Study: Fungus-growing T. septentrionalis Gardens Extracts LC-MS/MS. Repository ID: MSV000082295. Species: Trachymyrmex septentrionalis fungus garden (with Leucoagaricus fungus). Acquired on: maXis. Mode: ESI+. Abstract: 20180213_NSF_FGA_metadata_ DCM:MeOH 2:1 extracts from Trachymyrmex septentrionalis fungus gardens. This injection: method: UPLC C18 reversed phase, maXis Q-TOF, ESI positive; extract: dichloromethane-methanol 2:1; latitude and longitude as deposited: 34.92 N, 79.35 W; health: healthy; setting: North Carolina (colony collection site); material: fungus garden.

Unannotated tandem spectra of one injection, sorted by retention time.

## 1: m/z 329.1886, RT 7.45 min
105.068 473; 106.068 29; 119.088 36; 130.074 21
173.136 21; 201.093 21; 202.071 24; 203.071 20
205.099 48; 251.141 999; 252.144 237; 327.227 22

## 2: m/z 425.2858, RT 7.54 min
129.099 77; 145.130 73; 155.073 97; 159.115 103
195.098 86; 197.997 89; 251.146 167; 334.124 73
343.191 86; 357.205 82; 380.201 92; 380.230 80
382.313 330; 391.195 77; 397.220 99; 422.366 84
423.279 239; 425.290 999

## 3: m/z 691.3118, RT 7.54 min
115.087 76; 116.069 29; 118.988 27; 133.094 44
137.068 72; 164.008 27; 191.140 59; 350.183 26
357.235 27; 377.313 39; 391.295 105; 413.267 33
549.480 36; 575.466 75; 576.462 29; 633.456 27
689.543 149; 691.317 999

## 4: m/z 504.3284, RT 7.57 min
105.068 113; 108.016 82; 115.071 88; 165.087 86
167.066 83; 181.115 312; 197.076 121; 236.045 111
236.126 429; 276.118 165; 300.047 82; 333.196 87
379.219 92; 389.256 103; 392.208 132; 398.148 87
423.116 90; 504.325 999

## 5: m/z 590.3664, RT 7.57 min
150.097 136; 188.148 136; 207.140 118; 223.093 115
234.149 286; 260.131 148; 278.142 134; 280.162 238
282.168 136; 347.212 122; 418.214 170; 477.258 119
478.241 292; 530.305 191; 531.342 149; 588.346 128
588.557 125; 590.371 999

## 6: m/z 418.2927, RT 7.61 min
115.081 77; 147.115 88; 155.068 77; 183.067 86
188.095 79; 189.160 66; 197.075 76; 199.143 64
232.101 77; 249.117 79; 304.193 57; 306.170 145
307.170 54; 360.996 65; 379.215 89; 416.267 105
416.415 63; 418.287 999

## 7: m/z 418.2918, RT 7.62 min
107.032 52; 109.061 87; 127.074 91; 155.024 62
163.167 67; 183.046 76; 188.120 75; 194.086 79
203.009 83; 252.165 55; 253.137 65; 304.146 82
306.162 306; 335.209 89; 350.273 97; 364.050 46
365.090 84; 418.286 999

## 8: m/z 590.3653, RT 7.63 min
191.142 119; 203.068 92; 216.139 205; 230.105 88
234.145 130; 262.137 115; 263.142 150; 280.155 150
281.150 81; 333.134 84; 418.215 169; 470.334 83
478.237 136; 530.345 191; 531.341 380; 532.352 95
588.353 137; 590.363 999

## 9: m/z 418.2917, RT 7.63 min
103.049 83; 105.067 114; 166.981 90; 167.991 56
169.049 50; 201.165 39; 202.103 36; 225.123 62
251.101 56; 260.020 36; 285.154 54; 293.170 49
304.147 72; 306.165 129; 307.185 44; 364.076 56
416.266 62; 418.291 999

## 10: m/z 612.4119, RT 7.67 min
115.073 51; 115.088 42; 117.093 55; 159.073 56
171.078 60; 175.129 46; 227.124 38; 242.059 41
335.235 43; 389.244 60; 394.280 48; 447.284 46
448.295 48; 558.008 44; 571.193 44; 579.160 40
609.360 40; 612.412 999

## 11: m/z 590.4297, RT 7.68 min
117.090 603; 146.105 187; 175.131 231; 233.176 195
234.148 304; 262.143 251; 277.143 236; 278.135 207
281.160 259; 291.211 202; 309.229 159; 313.269 154
418.222 192; 470.325 212; 530.338 999; 531.346 252
587.418 260; 588.367 167

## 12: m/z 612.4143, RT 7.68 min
175.138 95; 211.059 51; 217.079 55; 217.145 57
228.082 64; 264.265 53; 277.186 54; 283.262 84
284.262 91; 285.098 55; 295.106 50; 302.699 51
323.215 56; 389.254 57; 390.259 51; 396.266 51
505.341 47; 612.415 999

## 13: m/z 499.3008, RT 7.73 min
140.066 20; 145.100 21; 165.975 40; 167.992 18
171.011 18; 197.107 19; 202.986 21; 209.155 20
235.108 29; 264.971 18; 275.179 18; 292.197 29
330.167 44; 335.222 157; 336.219 64; 385.809 23
387.224 79; 499.303 999

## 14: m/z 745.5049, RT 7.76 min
131.036 58; 158.956 64; 195.001 410; 225.220 63
227.183 62; 233.936 61; 257.019 60; 343.137 55
357.298 66; 364.285 56; 413.279 106; 573.472 54
655.975 68; 682.369 57; 711.521 126; 712.538 66
743.404 82; 745.508 999

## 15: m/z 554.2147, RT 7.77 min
133.062 152; 136.113 85; 161.093 287; 190.116 102
207.031 127; 223.059 158; 239.142 999; 240.145 164
248.172 93; 259.150 127; 267.992 86; 281.048 182
285.009 198; 299.060 182; 355.066 290; 356.067 182
411.012 92; 439.255 89

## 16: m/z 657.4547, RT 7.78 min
115.087 23; 126.030 63; 219.167 21; 221.134 19
306.167 21; 310.244 15; 312.277 21; 342.142 16
370.112 15; 444.822 20; 562.373 18; 573.378 15
619.469 24; 636.482 32; 637.484 31; 655.262 17
655.404 20; 657.454 999

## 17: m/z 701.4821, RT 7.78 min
139.150 73; 146.905 57; 202.102 62; 223.038 87
226.099 77; 307.213 79; 310.322 76; 313.270 60
333.346 108; 352.174 59; 374.228 63; 457.365 77
533.314 56; 538.386 80; 585.000 57; 604.531 57
643.428 139; 701.482 999

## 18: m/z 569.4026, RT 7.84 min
112.113 66; 123.110 91; 125.131 63; 175.109 78
176.153 108; 191.151 63; 192.178 70; 211.091 62
239.046 63; 263.135 104; 281.133 72; 334.195 64
431.012 68; 453.264 65; 466.204 64; 496.180 67
505.063 78; 569.405 999

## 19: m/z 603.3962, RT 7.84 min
191.148 117; 197.057 123; 216.097 120; 247.264 132
251.143 208; 272.134 160; 291.174 182; 292.153 167
313.193 206; 325.218 309; 364.206 135; 381.129 149
387.289 126; 409.277 243; 412.204 149; 491.268 407
543.371 221; 603.395 999

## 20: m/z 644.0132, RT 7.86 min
115.082 179; 116.068 90; 128.099 42; 149.129 53
333.288 103; 351.290 60; 352.294 75; 369.303 87
371.182 41; 371.315 61; 413.217 48; 534.297 44
641.433 836; 641.546 77; 641.802 52; 641.936 999
642.446 186; 644.011 64

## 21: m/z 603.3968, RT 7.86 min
121.095 132; 250.086 159; 273.155 138; 278.131 137
299.152 176; 302.839 126; 325.217 272; 334.129 201
339.224 137; 361.177 134; 393.261 124; 409.329 126
431.184 138; 433.194 124; 470.152 129; 491.238 129
543.374 315; 603.395 999

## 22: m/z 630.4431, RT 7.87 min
117.089 451; 157.117 298; 175.132 424; 331.215 404
336.143 307; 372.287 324; 387.234 401; 389.253 831
390.255 666; 447.286 804; 448.294 377; 479.263 292
505.327 999; 506.347 377; 561.362 537; 563.360 755
572.397 371; 621.419 324

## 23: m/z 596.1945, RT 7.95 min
109.061 54; 167.995 74; 175.110 98; 191.112 76
191.141 999; 219.085 64; 233.109 77; 291.155 139
383.220 188; 384.228 96; 402.099 51; 406.060 62
407.069 73; 446.095 280; 447.088 62; 540.138 187
542.124 50; 596.197 980

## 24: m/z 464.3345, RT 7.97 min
101.055 165; 137.088 202; 145.099 214; 149.015 146
149.094 381; 155.063 207; 163.074 148; 189.065 159
190.119 442; 191.115 288; 219.099 148; 233.135 157
250.144 999; 251.149 414; 265.176 212; 278.137 326
296.152 136; 306.203 403

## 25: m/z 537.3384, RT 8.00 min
115.963 111; 150.133 120; 169.086 136; 175.035 141
208.133 214; 213.073 966; 225.059 158; 239.106 124
248.192 111; 253.170 108; 267.149 120; 356.234 111
475.305 119; 477.313 321; 478.323 123; 518.263 132
535.320 400; 537.335 999

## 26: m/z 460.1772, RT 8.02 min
165.039 81; 168.175 100; 195.083 72; 209.092 83
209.131 499; 210.130 85; 215.245 77; 223.101 117
237.126 999; 238.132 101; 244.845 83; 262.973 83
263.019 111; 270.259 78; 293.183 137; 352.019 105
356.112 378; 405.102 104

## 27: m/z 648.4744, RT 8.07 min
99.076 284; 105.065 189; 108.085 270; 109.083 290
115.059 203; 117.088 412; 166.138 267; 175.132 746
200.070 203; 319.309 267; 322.197 201; 369.307 187
456.302 365; 568.424 487; 590.403 999; 591.392 211
646.431 267; 646.469 276

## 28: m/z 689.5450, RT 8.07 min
115.085 190; 121.098 208; 124.074 122; 137.071 379
138.071 232; 162.137 137; 184.885 122; 297.135 136
311.269 150; 373.296 174; 377.313 151; 391.286 241
392.310 122; 395.320 132; 549.493 999; 550.484 416
575.465 184; 689.549 787

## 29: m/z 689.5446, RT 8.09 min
115.087 303; 137.067 697; 205.120 243; 237.217 370
279.122 930; 280.123 258; 282.271 168; 391.245 198
391.295 326; 395.298 177; 395.325 182; 445.175 219
549.491 977; 550.490 419; 551.352 252; 575.460 248
687.425 179; 689.547 999

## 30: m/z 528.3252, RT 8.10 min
105.066 148; 106.066 83; 119.079 89; 127.072 102
149.086 97; 185.078 999; 209.125 113; 237.114 122
245.091 130; 279.060 96; 283.829 102; 287.127 118
288.098 113; 434.268 108; 488.971 88; 512.512 106
525.381 98; 526.319 102

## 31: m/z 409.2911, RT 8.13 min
123.096 113; 135.108 71; 155.014 121; 163.107 130
171.016 124; 185.036 396; 187.044 130; 229.160 84
269.184 101; 270.055 61; 297.165 999; 298.167 354
299.155 134; 310.312 118; 313.183 61; 317.133 179
355.225 155; 409.292 845

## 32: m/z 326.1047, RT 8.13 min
123.107 80; 145.104 40; 154.993 58; 165.973 295
166.983 170; 168.983 36; 199.963 999; 200.014 71
200.965 148; 201.201 36; 201.962 147; 214.088 21
242.212 50; 242.244 111; 252.179 52; 257.053 41
267.109 33; 267.260 60

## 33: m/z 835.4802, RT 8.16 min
137.068 43; 204.918 20; 306.140 20; 334.153 21
351.294 29; 365.294 22; 482.381 27; 551.345 22
600.350 23; 663.325 27; 667.565 53; 689.539 25
691.536 18; 718.446 23; 719.366 22; 773.500 22
775.531 21; 835.477 999

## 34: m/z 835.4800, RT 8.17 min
146.895 41; 184.070 30; 184.885 31; 198.972 37
276.157 32; 313.088 39; 351.293 56; 352.312 31
370.324 33; 551.336 30; 575.499 36; 648.342 35
667.566 75; 689.545 152; 690.543 39; 736.424 31
777.502 38; 835.479 999

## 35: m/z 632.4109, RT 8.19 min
101.057 56; 183.059 61; 211.096 102; 221.116 63
262.140 83; 266.134 240; 293.169 400; 294.167 202
308.149 277; 309.155 58; 458.251 58; 460.262 159
463.292 61; 516.325 111; 520.274 64; 572.397 340
630.386 210; 632.411 999

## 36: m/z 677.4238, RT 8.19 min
204.106 99; 247.131 222; 265.147 361; 294.154 131
311.154 125; 333.139 84; 339.301 85; 346.154 96
406.180 155; 445.245 117; 505.274 424; 557.386 148
558.376 107; 565.318 83; 566.298 105; 617.400 289
618.385 163; 677.425 999

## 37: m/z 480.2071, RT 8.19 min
105.069 134; 146.100 143; 149.093 177; 151.027 126
157.102 148; 167.116 136; 207.120 176; 223.090 163
225.126 242; 253.167 134; 283.809 145; 295.204 999
296.220 154; 297.210 163; 298.226 166; 314.227 287
398.210 464; 477.317 183

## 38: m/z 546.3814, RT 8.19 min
111.077 85; 117.958 84; 151.095 99; 183.061 252
221.137 95; 223.105 89; 232.125 81; 241.116 118
279.158 131; 305.177 80; 349.961 80; 432.233 167
434.250 325; 435.253 177; 543.418 148; 544.369 144
544.424 205; 546.377 999

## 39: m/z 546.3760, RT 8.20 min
169.033 57; 183.063 120; 201.072 61; 231.171 52
251.045 92; 267.999 51; 329.957 53; 377.181 65
432.258 66; 434.253 284; 437.208 54; 489.323 111
490.314 119; 494.019 67; 543.426 187; 544.356 98
544.432 113; 546.379 999

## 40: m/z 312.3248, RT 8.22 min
95.084 107; 116.103 68; 121.103 64; 129.106 81
148.113 84; 158.149 111; 165.885 58; 187.874 65
210.147 73; 227.150 83; 237.106 68; 284.286 65
310.292 79; 312.323 999

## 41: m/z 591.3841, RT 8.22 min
105.066 141; 108.062 140; 111.011 365; 203.103 162
220.095 113; 247.091 151; 249.113 127; 261.230 124
267.123 199; 273.103 144; 337.083 110; 365.038 111
419.366 125; 479.274 190; 531.375 157; 532.378 144
533.371 127; 591.387 999

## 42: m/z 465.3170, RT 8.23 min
121.098 122; 160.033 94; 185.099 79; 205.186 142
237.159 76; 294.181 84; 300.199 83; 313.167 48
341.343 82; 353.191 269; 354.103 61; 360.161 84
407.108 51; 408.348 72; 420.361 84; 447.283 68
463.296 184; 465.314 999

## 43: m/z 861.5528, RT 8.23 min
271.124 76; 323.182 88; 415.174 638; 416.181 323
471.235 659; 472.234 215; 527.302 999; 528.303 138
564.125 70; 581.232 87; 581.276 73; 582.234 103
583.368 91; 619.302 108; 620.325 83; 639.430 83
675.353 128; 731.408 93

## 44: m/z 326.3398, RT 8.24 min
97.062 31; 99.078 34; 111.077 32; 116.104 34
138.017 37; 144.136 37; 152.147 47; 165.975 26
173.138 29; 183.976 32; 202.179 27; 205.190 34
242.247 75; 256.261 462; 256.307 28; 257.263 157
285.287 70; 326.338 999

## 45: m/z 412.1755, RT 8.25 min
115.092 33; 133.104 43; 145.097 32; 148.082 33
161.092 35; 161.132 144; 189.126 999; 189.153 75
190.132 82; 203.150 30; 231.177 34; 236.156 37
252.141 34; 323.221 44; 341.233 45; 356.117 240
357.115 42; 410.262 48

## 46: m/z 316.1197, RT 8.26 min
105.062 123; 119.086 153; 123.079 355; 135.075 123
147.079 159; 154.020 387; 156.011 123; 179.039 129
197.092 128; 211.108 139; 217.030 166; 231.055 153
238.120 146; 260.022 171; 260.054 999; 262.054 440
300.084 272; 316.116 604

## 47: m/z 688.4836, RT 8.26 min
137.069 455; 175.136 393; 184.081 156; 233.168 132
255.151 182; 331.207 401; 389.253 246; 447.297 183
447.330 168; 505.339 350; 549.491 999; 550.487 273
563.377 435; 563.493 128; 575.456 140; 621.418 187
685.440 142; 686.441 139

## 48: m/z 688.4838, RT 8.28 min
137.065 391; 175.133 519; 234.174 163; 291.216 209
331.210 244; 389.248 331; 391.281 192; 392.285 182
447.294 999; 487.329 152; 505.333 212; 545.360 244
549.488 933; 550.482 229; 563.372 593; 564.378 196
619.409 219; 686.458 272

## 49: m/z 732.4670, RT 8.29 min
116.967 52; 242.154 62; 250.137 55; 260.159 87
288.155 82; 302.147 48; 306.168 297; 324.172 139
325.178 63; 377.146 51; 560.321 59; 561.384 50
593.512 115; 671.462 71; 672.438 113; 673.451 138
730.452 71; 732.467 999

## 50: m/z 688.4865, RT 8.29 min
99.075 122; 113.054 118; 117.091 160; 137.065 169
175.127 165; 255.155 141; 331.217 288; 371.246 118
373.020 113; 391.299 229; 447.292 123; 448.295 176
505.340 199; 506.342 117; 549.489 999; 550.493 213
621.421 171; 680.453 134

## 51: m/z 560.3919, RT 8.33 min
141.067 60; 177.089 228; 193.111 79; 197.079 50
199.093 67; 208.129 81; 236.125 184; 276.120 139
289.202 50; 334.124 136; 336.137 58; 446.245 237
448.191 64; 448.260 312; 501.367 76; 503.327 60
558.376 214; 560.385 999

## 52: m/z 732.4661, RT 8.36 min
133.093 69; 195.001 87; 242.150 123; 260.159 85
288.157 123; 304.159 77; 306.168 225; 324.180 94
500.284 144; 560.312 102; 612.417 75; 672.445 264
673.450 145; 728.493 98; 728.997 149; 730.008 108
730.459 85; 732.459 999

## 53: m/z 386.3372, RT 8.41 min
135.116 81; 161.128 76; 174.134 92; 175.113 139
190.102 104; 191.174 96; 200.168 113; 201.156 98
237.899 103; 247.127 95; 256.265 105; 259.153 94
260.806 116; 292.260 119; 307.301 76; 321.314 78
384.334 76; 386.339 999

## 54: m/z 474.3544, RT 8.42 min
109.101 15; 111.070 23; 133.091 14; 137.014 15
167.154 20; 177.115 16; 181.047 19; 183.999 16
232.094 15; 250.097 15; 283.146 15; 362.230 359
363.227 62; 363.260 38; 364.246 15; 364.350 16
471.323 20; 474.352 999

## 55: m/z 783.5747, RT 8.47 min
184.069 43; 301.134 68; 393.294 999; 394.300 213
395.307 42; 413.262 771; 414.264 145

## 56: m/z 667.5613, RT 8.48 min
115.084 846; 116.069 283; 116.088 123; 150.099 72
159.072 79; 236.231 91; 237.222 72; 308.147 68
333.288 218; 351.298 999; 352.285 564; 353.290 106
369.308 800; 370.313 272; 379.194 67; 387.325 72
622.032 264; 667.562 964

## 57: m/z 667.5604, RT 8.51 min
115.085 999; 116.068 135; 133.093 46; 159.074 76
237.216 48; 254.251 103; 308.142 66; 333.290 192
334.290 63; 351.299 550; 352.281 402; 364.218 48
369.310 557; 370.313 90; 377.311 47; 622.033 60
665.439 48; 667.561 244

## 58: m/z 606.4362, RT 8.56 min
190.118 186; 217.121 306; 234.144 127; 235.129 413
258.146 595; 259.148 160; 276.159 999; 277.157 212
295.206 158; 304.151 134; 322.162 489; 336.176 617
337.185 147; 364.179 102; 382.185 106; 434.286 410
494.308 118; 606.433 438

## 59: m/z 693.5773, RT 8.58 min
115.084 325; 116.068 324; 128.104 131; 133.094 154
151.147 134; 159.083 141; 190.124 120; 273.186 115
302.187 166; 359.307 279; 377.320 999; 378.306 290
395.330 628; 396.339 259; 549.484 122; 580.355 120
690.563 133; 693.587 730

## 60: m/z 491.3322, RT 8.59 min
107.086 129; 137.056 121; 184.882 117; 227.144 115
265.060 201; 285.152 98; 321.127 336; 339.200 100
365.392 106; 377.135 94; 377.188 100; 378.184 140
379.206 475; 381.229 135; 413.828 115; 418.343 97
489.328 132; 491.334 999
